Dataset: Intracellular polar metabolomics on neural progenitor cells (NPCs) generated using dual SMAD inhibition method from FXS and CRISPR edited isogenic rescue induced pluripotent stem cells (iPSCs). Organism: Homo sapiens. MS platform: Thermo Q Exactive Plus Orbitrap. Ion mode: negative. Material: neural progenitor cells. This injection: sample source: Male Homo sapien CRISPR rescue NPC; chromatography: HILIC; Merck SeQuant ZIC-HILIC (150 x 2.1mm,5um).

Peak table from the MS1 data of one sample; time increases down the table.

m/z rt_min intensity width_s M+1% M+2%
170.046 0.11 1.1e5 16 - -
189.041 0.11 1.0e5 25 - -
204.052 0.11 8.7e4 38 - -
106.044 0.13 1.2e5 7 - -
172.051 0.13 1.0e5 23 - -
187.073 0.13 1.0e5 7 - -
197.082 0.16 1.2e5 16 - -
84.044 0.16 9.1e4 7 - -
107.060 0.16 8.6e4 10 - -
137.054 0.16 8.5e4 10 - -
152.082 0.16 7.9e4 7 - -
170.081 0.18 7.3e4 26 - -
139.974 0.20 9.8e4 23 - -
134.041 0.20 8.7e4 13 - -
210.931 0.23 7.7e4 6 - -
158.054 0.30 8.1e4 10 - -
132.038 0.35 8.0e4 12 - -
145.061 0.35 8.0e4 17 - -
133.051 0.42 7.5e5 10 - -
174.041 0.42 8.5e4 12 - -
130.035 0.42 8.2e4 45 - -
210.931 0.44 7.8e4 32 - -
188.038 0.47 9.8e4 13 - -
115.029 0.47 8.1e4 10 - -
164.034 0.47 8.1e4 25 - -
95.984 0.47 7.5e4 49 - -
114.935 0.49 8.0e4 6 - -
134.041 0.54 1.0e5 22 - -
180.077 0.56 8.4e4 10 - -
116.024 0.59 2.6e5 7 - -
89.013 0.59 2.4e5 7 - -
94.003 0.59 2.2e5 7 - -
196.062 0.59 1.5e5 7 - -
147.030 0.59 1.5e5 7 - -
155.035 0.59 1.2e5 7 - -
169.051 0.59 1.1e5 6 - -
79.029 0.59 1.1e5 7 - -
106.048 0.59 1.0e5 13 - -
115.014 0.59 9.6e4 6 - -
94.040 0.59 9.1e4 12 - -
201.089 0.59 8.7e4 6 - -
218.068 0.59 8.4e4 7 - -
123.066 0.59 8.4e4 7 - -
123.030 0.59 7.8e4 7 - -
192.077 0.59 7.6e4 6 - -
218.104 0.59 7.4e4 6 - -
76.003 0.61 2.2e5 7 - -
137.046 0.61 9.5e4 7 - -
100.998 0.61 8.5e4 7 - -
139.974 0.64 1.1e5 19 - -
96.968 0.64 8.1e4 89 - -
157.086 0.64 7.6e4 45 - -
133.051 0.73 7.6e5 7 - -
134.041 0.76 8.6e4 9 - -
154.983 0.80 1.3e5 17 - -
188.038 0.80 9.9e4 27 - -
99.924 0.80 8.3e4 40 - -
155.035 0.83 1.3e5 23 - -
189.041 0.83 9.0e4 37 - -
135.066 0.88 3.2e5 13 - -
116.024 0.88 3.0e5 17 - -
84.027 0.88 1.2e5 17 - -
95.060 0.88 1.0e5 17 - -
218.068 0.88 9.7e4 22 - -
92.032 0.88 9.3e4 13 - -
178.072 0.88 8.6e4 26 - -
139.014 0.88 7.6e4 12 - -
148.039 0.88 7.6e4 22 - -
216.052 0.88 7.5e4 16 - -
119.043 0.88 7.4e4 14 - -
217.073 0.88 7.2e4 10 - -
109.003 0.90 5.9e5 71 - -
76.003 0.90 3.2e5 14 - -
201.078 0.90 2.0e5 25 - -
151.061 0.90 1.4e5 12 - -
188.093 0.90 1.4e5 16 - -
169.051 0.90 1.4e5 23 - -
100.998 0.90 1.3e5 14 - -
94.040 0.90 1.2e5 12 - -
115.014 0.90 1.1e5 16 - -
203.057 0.90 1.1e5 17 - -
172.070 0.90 1.0e5 14 - -
180.077 0.90 9.1e4 17 - -
108.032 0.90 8.5e4 25 - -
190.061 0.90 8.3e4 12 - -
73.016 0.90 8.1e4 17 - -
149.054 0.90 7.8e4 10 - -
186.041 0.90 7.7e4 14 - -
197.083 0.90 7.7e4 16 - -
122.054 0.90 7.4e4 9 - -
106.048 0.90 7.3e4 17 - -
136.050 0.93 8.4e5 17 - -
94.003 0.93 2.5e5 17 - -
98.035 0.93 1.6e5 19 - -
97.003 0.93 1.5e5 14 - -
96.044 0.93 1.0e5 55 - -
158.054 0.93 9.3e4 12 - -
126.030 0.93 8.3e4 12 - -
168.049 0.93 8.1e4 38 - -
152.038 0.93 7.3e4 23 - -
104.024 0.95 1.6e5 13 - -
199.073 0.95 1.3e5 30 - -
154.061 0.95 1.1e5 13 - -
137.046 0.95 1.0e5 16 - -
93.044 0.95 9.9e4 50 - -
79.029 0.95 9.6e4 17 - -
170.046 0.95 9.3e4 13 - -
187.081 0.95 8.9e4 7 - -
195.067 0.95 8.0e4 6 - -
155.045 0.95 7.4e4 39 - -
139.974 1.07 8.6e4 42 - -
134.042 1.07 7.7e4 20 - -
152.038 1.09 8.5e4 10 - -
220.101 1.09 7.5e4 13 - -
80.964 1.12 7.9e5 78 - -
113.023 1.14 8.5e5 6 - -
133.051 1.14 8.2e5 6 - -
201.089 1.14 1.2e5 4 - -
115.014 1.14 1.0e5 6 - -
94.040 1.14 8.3e4 6 - -
125.071 1.14 7.6e4 12 - -
168.049 1.17 8.0e4 19 - -
132.038 1.19 7.6e4 25 - -
134.041 1.26 8.9e4 26 - -
175.025 1.31 7.5e4 22 - -
122.071 1.33 9.6e4 35 - -
115.014 1.33 9.3e4 13 - -
127.003 1.33 8.9e4 98 - -
117.045 1.33 8.7e4 29 - -
178.073 1.33 8.6e4 25 - -
123.066 1.33 7.5e4 6 - -
215.093 1.33 7.2e4 13 - -
188.093 1.36 1.2e5 26 - -
137.046 1.36 1.0e5 13 - -
94.040 1.36 8.6e4 13 - -
238.085 1.36 7.4e4 4 - -
131.035 1.38 8.6e5 9 - -
217.073 1.41 9.7e4 19 - -
190.062 1.41 8.7e4 30 - -
95.060 1.41 8.2e4 30 - -
164.065 1.41 7.3e4 7 - -
133.051 1.43 8.5e5 23 - -
218.068 1.43 1.0e5 10 - -
155.045 1.43 8.7e4 30 - -
121.059 1.43 8.2e4 20 - -
204.052 1.43 7.6e4 48 - -
176.082 1.45 1.2e5 39 - -
108.032 1.45 9.0e4 23 - -
172.051 1.45 8.7e4 17 - -
158.054 1.45 8.0e4 19 - -
115.029 1.48 1.1e5 14 - -
213.078 1.48 1.0e5 62 - -
164.115 1.48 7.7e4 12 - -
104.024 1.57 1.1e5 23 - -
115.014 1.57 9.8e4 6 - -
212.057 1.57 9.0e4 14 - -
123.030 1.57 8.0e4 7 - -
79.029 1.57 7.9e4 7 - -
84.019 1.57 7.6e4 9 - -
90.970 1.60 7.7e4 7 - -
133.991 1.62 7.9e4 66 - -
134.972 1.62 7.7e4 14 - -
148.039 1.62 7.7e4 13 - -
130.035 1.65 7.2e4 36 - -
94.040 1.69 1.2e5 13 - -
158.054 1.69 1.1e5 10 - -
178.073 1.69 1.0e5 6 - -
154.061 1.69 9.1e4 14 - -
84.044 1.69 7.9e4 16 - -
76.003 1.72 2.9e5 14 - -
155.035 1.72 1.4e5 29 - -
151.061 1.72 1.2e5 13 - -
203.057 1.72 1.0e5 39 - -
182.046 1.72 9.8e4 9 - -
170.046 1.72 9.0e4 40 - -
218.068 1.72 8.7e4 16 - -
821.536 1.74 1.8e5 6 58 -
172.070 1.74 1.1e5 40 - -
146.046 1.74 8.2e4 6 - -
771.520 1.77 6.8e5 9 44 -
745.504 1.77 5.6e5 9 50 -
799.551 1.77 5.1e5 9 49 -
797.535 1.77 4.4e5 9 53 -
795.519 1.77 2.6e5 9 58 -
769.503 1.77 1.8e5 7 - -
823.550 1.77 1.4e5 9 - -
719.488 1.77 1.3e5 7 - -
743.488 1.77 1.3e5 6 - -
85.950 1.77 1.2e5 6 - -
825.566 1.77 1.1e5 6 - -
840.575 1.79 2.4e5 14 - -
489.278 1.79 1.8e5 8 31 -
154.983 1.79 9.0e4 50 - -
109.028 1.79 8.3e4 29 - -
188.038 1.79 7.7e4 13 - -
463.767 1.79 7.4e4 4 - -
409.405 1.79 2.1e5 8 29 -
418.777 1.79 2.0e5 6 54 -
507.369 1.79 1.3e5 9 43 -
353.216 1.79 9.8e4 11 - -
